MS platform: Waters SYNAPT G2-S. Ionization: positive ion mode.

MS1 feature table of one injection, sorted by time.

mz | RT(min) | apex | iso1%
168.918 | 5.30 | 4.0e2 | -
174.938 | 5.30 | 3.4e2 | -
288.862 | 5.30 | 2.9e2 | -
165.923 | 5.30 | 2.8e2 | -
252.900 | 5.30 | 2.1e2 | -
169.914 | 5.30 | 1.7e2 | -
249.111 | 5.30 | 1.5e2 | -
233.079 | 5.38 | 2.7e3 | -
172.977 | 5.38 | 9.5e2 | -
331.210 | 5.38 | 4.6e2 | -
213.889 | 5.38 | 3.8e2 | -
288.918 | 5.38 | 3.6e2 | -
185.888 | 5.38 | 3.6e2 | -
402.808 | 5.38 | 3.0e2 | -
348.888 | 5.38 | 2.3e2 | -
110.962 | 5.38 | 2.2e2 | -
317.855 | 5.38 | 2.0e2 | -
156.891 | 5.44 | 9.1e2 | -
215.890 | 5.44 | 4.2e2 | -
275.889 | 5.44 | 3.9e2 | -
296.906 | 5.44 | 3.2e2 | -
217.858 | 5.44 | 2.9e2 | -
189.946 | 5.44 | 2.6e2 | -
226.159 | 5.44 | 1.6e2 | -
112.956 | 5.52 | 2.3e3 | -
126.972 | 5.52 | 1.8e3 | -
101.958 | 5.52 | 2.3e2 | -
313.879 | 5.52 | 2.3e2 | -
105.963 | 5.52 | 1.6e2 | -
158.962 | 5.57 | 1.6e3 | -
197.909 | 5.57 | 4.3e2 | -
143.981 | 5.57 | 3.0e2 | -
149.954 | 5.57 | 2.7e2 | -
144.102 | 5.65 | 1.0e3 | -
246.897 | 5.65 | 3.9e2 | -
375.849 | 5.65 | 2.7e2 | -
124.087 | 5.65 | 2.6e2 | -
140.961 | 5.65 | 2.0e2 | -
273.888 | 5.65 | 1.9e2 | -
233.079 | 5.71 | 2.1e3 | 20
719.862 | 5.71 | 1.0e3 | 73
196.913 | 5.71 | 8.1e2 | -
449.270 | 5.71 | 6.4e2 | -
756.630 | 5.71 | 6.2e2 | -
282.222 | 5.71 | 4.7e2 | -
159.957 | 5.71 | 3.9e2 | -
357.844 | 5.71 | 3.1e2 | -
115.979 | 5.71 | 2.4e2 | -
101.965 | 5.71 | 2.4e2 | -
714.696 | 5.77 | 2.2e3 | 179
648.005 | 5.77 | 6.1e2 | -
242.891 | 5.77 | 3.9e2 | -
289.141 | 5.77 | 3.5e2 | -
313.883 | 5.77 | 3.1e2 | -
267.120 | 5.85 | 1.5e3 | -
725.359 | 5.85 | 9.3e2 | -
199.181 | 5.85 | 5.0e2 | -
102.954 | 5.85 | 3.9e2 | -
112.967 | 5.85 | 3.3e2 | -
213.111 | 5.85 | 2.8e2 | -
117.960 | 5.90 | 1.1e3 | -
179.065 | 5.90 | 5.6e2 | -
273.168 | 5.90 | 5.3e2 | -
236.168 | 5.90 | 5.1e2 | -
237.110 | 5.98 | 1.5e3 | -
493.296 | 5.98 | 1.2e3 | -
714.869 | 6.12 | 3.1e3 | 68
792.074 | 6.18 | 2.5e3 | -
776.264 | 6.18 | 1.9e3 | -
823.966 | 6.18 | 1.2e3 | -
847.659 | 6.24 | 3.7e3 | -
813.092 | 6.24 | 3.7e3 | -
849.146 | 6.24 | 3.7e3 | -
847.506 | 6.24 | 3.5e3 | -
812.664 | 6.24 | 3.4e3 | -
812.317 | 6.24 | 3.3e3 | -
812.231 | 6.24 | 3.2e3 | -
811.184 | 6.24 | 3.2e3 | -
779.128 | 6.24 | 3.0e3 | -
811.750 | 6.24 | 2.6e3 | -
849.633 | 6.24 | 2.3e3 | -
812.533 | 6.24 | 2.3e3 | -
846.024 | 6.24 | 2.2e3 | -
846.193 | 6.24 | 2.2e3 | -
846.846 | 6.24 | 2.1e3 | -
848.693 | 6.24 | 1.9e3 | -
847.080 | 6.24 | 1.8e3 | -
845.827 | 6.24 | 1.7e3 | -
703.572 | 6.32 | 2.8e3 | 52
809.222 | 6.32 | 1.3e3 | -
812.575 | 6.32 | 1.3e3 | -
125.986 | 6.47 | 1.1e3 | -
315.178 | 6.47 | 1.0e3 | -
142.967 | 6.47 | 8.3e2 | -
807.572 | 6.53 | 3.7e3 | -
233.079 | 6.53 | 1.3e3 | -
208.944 | 6.53 | 9.2e2 | -
828.550 | 6.61 | 2.0e3 | -
183.989 | 6.61 | 2.0e3 | -
784.588 | 6.61 | 1.1e3 | -
